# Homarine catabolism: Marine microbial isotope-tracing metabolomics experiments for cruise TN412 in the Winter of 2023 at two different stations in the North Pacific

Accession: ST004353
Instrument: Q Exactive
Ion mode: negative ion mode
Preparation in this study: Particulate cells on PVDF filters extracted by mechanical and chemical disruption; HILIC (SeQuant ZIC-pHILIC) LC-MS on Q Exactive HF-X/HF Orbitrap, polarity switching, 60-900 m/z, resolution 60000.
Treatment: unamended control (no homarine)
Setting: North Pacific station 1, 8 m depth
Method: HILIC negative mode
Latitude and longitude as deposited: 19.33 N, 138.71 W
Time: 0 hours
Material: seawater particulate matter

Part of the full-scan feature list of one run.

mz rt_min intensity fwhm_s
98.024 9.84 7.8e4 27
490.548 9.84 7.4e4 9
137.940 9.84 5.4e4 26
346.734 9.84 5.0e4 6
61.036 9.86 8.6e4 49
288.789 9.86 8.4e4 11
492.546 9.86 7.7e4 15
294.690 9.86 5.7e4 11
211.277 9.86 4.8e4 10
120.908 9.88 1.1e5 27
222.817 9.88 9.1e4 11
358.874 9.88 5.7e4 11
286.791 9.88 5.4e4 7
61.027 9.89 9.1e4 28
328.782 9.89 6.5e4 9
109.040 9.91 1.1e5 17
148.112 9.91 6.1e4 24
212.017 9.92 5.2e4 29
290.848 9.94 7.6e4 16
107.035 9.95 1.4e5 7
224.875 9.95 1.1e5 13
164.898 9.95 6.2e4 26
330.840 9.95 5.4e4 15
186.880 9.95 4.1e4 9
163.896 9.97 1.5e5 18
337.906 9.97 1.2e5 6
226.873 9.97 1.1e5 14
292.846 9.97 6.4e4 13
171.066 9.98 7.3e4 9
332.838 9.98 5.5e4 14
87.008 9.98 4.0e4 17
414.163 10.02 7.4e4 11
377.983 10.02 6.9e4 14
116.927 10.02 4.4e4 19
284.268 10.02 4.0e4 6
162.900 10.03 6.6e4 23
165.894 10.05 1.3e5 22
334.897 10.05 1.3e5 17
206.046 10.05 7.6e4 21
114.935 10.05 3.8e4 9
117.018 10.05 3.7e4 9
417.976 10.06 3.6e4 7
90.970 10.08 1.1e5 49
272.019 10.08 5.7e4 17
188.939 10.10 2.2e5 17
312.011 10.10 9.0e4 16
228.070 10.10 4.4e4 23
146.024 10.10 4.3e4 7
129.055 10.10 2.8e4 7
172.957 10.11 1.3e5 17
222.915 10.11 5.1e4 14
253.093 10.13 1.4e5 8
268.925 10.13 4.9e4 12
135.970 10.13 3.9e4 34
156.942 10.13 3.8e4 17
204.913 10.13 3.6e4 9
333.019 10.14 4.4e4 7
154.947 10.14 4.4e4 21
157.050 10.14 4.2e4 8
179.034 10.14 3.6e4 12
151.039 10.16 4.4e4 25
109.040 10.17 7.2e4 5
71.013 10.17 6.3e4 39
146.965 10.17 5.2e4 13
65.013 10.17 4.3e4 7
258.983 10.17 4.0e4 11
171.138 10.17 3.1e4 34
346.872 10.19 5.0e4 4
78.966 10.19 2.7e4 6
260.981 10.20 5.5e4 13
211.277 10.20 4.1e4 26
123.901 10.20 3.6e4 12
140.933 10.20 3.6e4 8
180.066 10.20 3.0e4 8
180.926 10.23 1.6e5 7
246.898 10.23 1.3e5 6
286.891 10.23 9.8e4 6
238.885 10.23 5.9e4 5
182.923 10.23 4.5e4 6
226.930 10.23 3.3e4 6
224.013 10.25 4.8e4 9
289.070 10.25 3.8e4 6
92.024 10.25 3.5e4 7
258.848 10.25 3.4e4 5
198.892 10.27 7.6e4 7
140.071 10.27 3.4e4 8
74.961 10.30 1.0e5 40
226.928 10.30 3.4e4 19
187.097 10.31 2.4e5 9
76.958 10.31 4.9e4 37
161.045 10.31 3.2e4 19
165.019 10.33 6.7e4 40
217.030 10.33 5.3e4 9
212.877 10.33 3.5e4 31
61.027 10.34 7.9e4 14
324.009 10.34 6.7e4 7
328.169 10.34 5.8e4 19
138.019 10.34 5.2e4 40
212.960 10.34 4.7e4 13
312.751 10.34 3.8e4 7
293.176 10.34 3.6e4 7
280.060 10.34 3.2e4 7
215.033 10.36 1.2e5 10
162.842 10.36 6.8e4 15
326.007 10.36 4.7e4 8
79.956 10.36 3.7e4 6
237.124 10.37 1.6e5 20
134.894 10.37 1.5e5 22
121.028 10.37 1.3e5 74
155.910 10.37 9.5e4 16
182.930 10.37 4.8e4 12
160.841 10.37 4.8e4 25
135.044 10.37 4.7e4 13
210.931 10.39 2.1e5 15
330.919 10.39 1.3e5 17
130.956 10.39 8.4e4 11
157.907 10.39 7.6e4 16
61.036 10.39 7.1e4 17
242.104 10.39 6.7e4 13
258.921 10.39 5.9e4 17
150.055 10.39 5.8e4 10
136.891 10.39 5.4e4 26
363.972 10.39 5.0e4 14
329.923 10.39 4.7e4 13
361.975 10.39 4.6e4 17
121.943 10.39 4.5e4 14
129.055 10.39 4.0e4 10
288.909 10.39 4.0e4 8
196.833 10.39 3.3e4 8
140.872 10.40 1.8e5 15
166.036 10.40 1.5e5 10
119.946 10.40 1.5e5 14
210.842 10.40 9.9e4 19
156.997 10.40 9.0e4 6
164.839 10.40 8.7e4 15
208.845 10.40 7.8e4 19
286.912 10.40 7.8e4 18
209.934 10.40 5.0e4 10
272.795 10.40 4.9e4 15
146.024 10.40 4.4e4 32
132.029 10.40 4.0e4 10
284.268 10.40 3.8e4 29
132.953 10.40 3.4e4 11
270.798 10.42 1.4e5 17
91.029 10.42 6.1e4 29
130.995 10.42 5.4e4 13
96.959 10.42 5.1e4 33
174.946 10.42 4.6e4 12
162.838 10.42 3.2e4 20
152.883 10.43 1.7e5 22
169.098 10.43 1.3e5 19
154.993 10.43 7.2e4 9
332.916 10.43 6.4e4 11
179.034 10.43 5.9e4 10
199.170 10.43 4.1e4 29
114.894 10.43 3.6e4 15
154.880 10.45 6.3e4 24
326.760 10.45 5.0e4 14
331.919 10.45 4.5e4 9
314.906 10.45 4.3e4 18
419.933 10.45 4.3e4 10
78.958 10.45 3.8e4 12
166.835 10.45 3.2e4 15
268.801 10.46 1.7e5 18
266.804 10.46 1.1e5 16
170.996 10.46 9.3e4 16
312.909 10.46 9.2e4 18
61.027 10.46 6.6e4 15
128.998 10.46 6.3e4 12
225.026 10.46 3.1e4 8
150.886 10.48 1.8e5 21
304.016 10.48 6.9e4 20
212.839 10.48 6.2e4 21
138.032 10.48 4.7e4 12
188.092 10.48 4.6e4 18
275.077 10.48 4.5e4 6
92.024 10.48 4.2e4 32
95.975 10.50 8.3e4 19
105.018 10.50 5.4e4 10
148.112 10.50 3.5e4 28
126.903 10.50 2.9e4 13
86.024 10.50 2.8e4 27
149.045 10.51 8.9e4 9
421.931 10.51 4.0e4 16
228.070 10.51 3.6e4 38
129.892 10.51 3.5e4 16
136.862 10.51 3.1e4 41
170.027 10.51 2.6e4 11
196.065 10.53 1.1e5 45
131.889 10.53 3.6e4 23
82.029 10.53 2.9e4 6
143.045 10.54 5.7e4 10
348.888 10.56 1.3e5 33
132.867 10.56 9.1e4 42
328.757 10.56 4.4e4 16
306.013 10.56 4.3e4 24
172.957 10.56 2.9e4 19
127.050 10.57 3.2e4 10
96.008 10.57 2.8e4 25
146.866 10.59 1.5e5 34
